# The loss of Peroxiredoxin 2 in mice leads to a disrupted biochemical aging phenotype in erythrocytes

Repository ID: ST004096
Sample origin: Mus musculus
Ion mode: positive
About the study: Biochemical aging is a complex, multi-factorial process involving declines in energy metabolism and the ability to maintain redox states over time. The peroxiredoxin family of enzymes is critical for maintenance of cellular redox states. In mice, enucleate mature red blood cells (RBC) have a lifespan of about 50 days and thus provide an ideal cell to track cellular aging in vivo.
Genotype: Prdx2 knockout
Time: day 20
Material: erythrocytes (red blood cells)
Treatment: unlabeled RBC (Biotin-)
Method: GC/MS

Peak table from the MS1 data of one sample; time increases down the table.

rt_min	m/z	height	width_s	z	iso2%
8.67	133.0	1.0e5	2	-	-
8.67	210.3	7.5e4	1	-	-
8.69	149.2	7.6e4	3	-	-
8.70	146.7	2.3e5	3	-	-
8.70	191.1	7.7e4	4	-	-
8.70	192.0	7.2e4	1	-	-
8.70	211.1	2.0e5	3	-	-
8.70	72.5	1.1e5	2	-	-
8.70	209.2	1.0e5	4	-	-
8.73	85.9	6.5e4	2	-	-
8.75	146.7	2.5e5	1	-	-
8.75	299.2	6.7e4	1	-	-
8.76	281.2	1.1e5	2	-	-
8.78	96.2	6.7e4	11	-	-
8.79	115.3	1.4e5	2	-	-
8.79	141.4	2.7e5	2	-	-
8.79	102.1	1.9e5	1	-	-
8.79	216.2	1.5e5	1	-	-
8.79	115.0	1.4e5	3	-	-
8.79	69.1	1.3e5	1	-	-
8.79	146.3	1.3e5	6	-	-
8.79	243.3	1.0e5	1	-	-
8.79	348.2	9.6e4	1	-	-
8.79	153.1	9.0e4	1	-	-
8.79	244.3	8.1e4	1	-	-
8.79	99.8	7.8e4	2	-	-
8.79	140.3	7.1e4	2	-	-
8.80	204.2	1.3e5	1	-	-
8.80	127.8	1.3e5	1	-	-
8.80	162.1	1.1e5	2	-	-
8.80	101.1	9.6e4	1	-	-
8.82	206.5	1.0e5	3	-	-
8.82	243.3	6.5e4	1	-	-
8.82	56.1	2.5e5	1	-	-
8.82	218.2	2.4e5	2	-	-
8.82	348.2	2.3e5	1	1	-
8.82	244.7	2.2e5	2	-	-
8.82	59.0	1.8e5	1	-	-
8.82	127.0	1.7e5	1	-	-
8.82	130.0	1.5e5	1	-	-
8.82	157.2	1.5e5	2	-	-
8.82	132.1	1.5e5	1	-	-
8.82	221.3	1.3e5	2	-	-
8.82	204.2	1.2e5	2	-	-
8.82	158.1	1.1e5	1	-	-
8.82	114.1	1.1e5	1	-	-
8.82	219.1	1.1e5	1	-	-
8.82	130.9	1.1e5	1	-	-
8.82	140.2	1.0e5	1	-	-
8.82	55.1	9.1e4	2	-	-
8.82	202.1	8.6e4	2	-	-
8.82	258.0	8.3e4	2	-	-
8.82	117.1	8.3e4	1	-	-
8.82	320.2	8.1e4	1	-	-
8.82	155.3	7.6e4	2	-	-
8.82	83.2	7.4e4	2	-	-
8.82	101.1	6.6e4	2	-	-
8.82	363.2	6.4e4	1	-	-
8.83	133.1	2.4e5	1	1	12
8.83	76.0	1.2e5	2	-	-
8.83	145.7	9.0e4	1	-	-
8.83	112.2	7.2e4	1	-	-
8.83	274.3	7.1e4	1	-	-
8.83	216.3	6.4e4	1	-	-
8.83	58.1	6.4e4	2	-	-
8.84	267.2	7.5e4	1	-	-
8.84	299.2	6.9e4	1	-	-
8.84	190.9	8.3e4	3	-	-
8.85	281.1	1.1e5	4	-	-
8.86	257.2	1.9e5	2	1	20
8.86	241.1	1.2e5	1	-	-
8.87	72.2	1.2e5	3	-	-
8.87	74.3	1.1e5	2	-	-
8.87	188.1	1.5e5	2	1	-
8.87	205.4	6.4e4	2	-	-
8.88	96.0	6.9e4	2	-	-
8.90	192.3	1.2e5	1	-	-
8.90	96.2	6.5e4	1	-	-
8.90	72.3	8.3e4	3	-	-
8.91	281.2	1.1e5	2	-	-
8.91	221.2	7.2e4	1	-	-
8.91	206.1	6.6e4	2	-	-
8.91	355.2	7.3e4	1	-	-
8.93	206.6	1.6e5	1	-	-
8.94	299.2	7.1e4	1	-	-
8.96	96.1	7.6e4	2	-	-
8.96	66.2	6.5e4	2	-	-
8.96	76.4	7.3e4	2	-	-
8.97	146.3	8.4e4	1	-	-
8.98	209.0	8.2e4	1	-	-
8.98	145.9	6.7e4	2	-	-
9.00	148.2	1.1e5	1	-	-
9.01	72.4	1.3e5	7	-	-
9.01	209.2	9.0e4	3	-	-
9.03	69.1	8.5e4	2	-	-
9.05	149.1	7.3e4	2	-	-
9.06	206.0	6.5e4	5	-	-
9.07	257.2	6.9e4	2	-	-
9.07	117.2	7.6e4	2	1	-
9.08	209.1	8.9e4	2	-	-
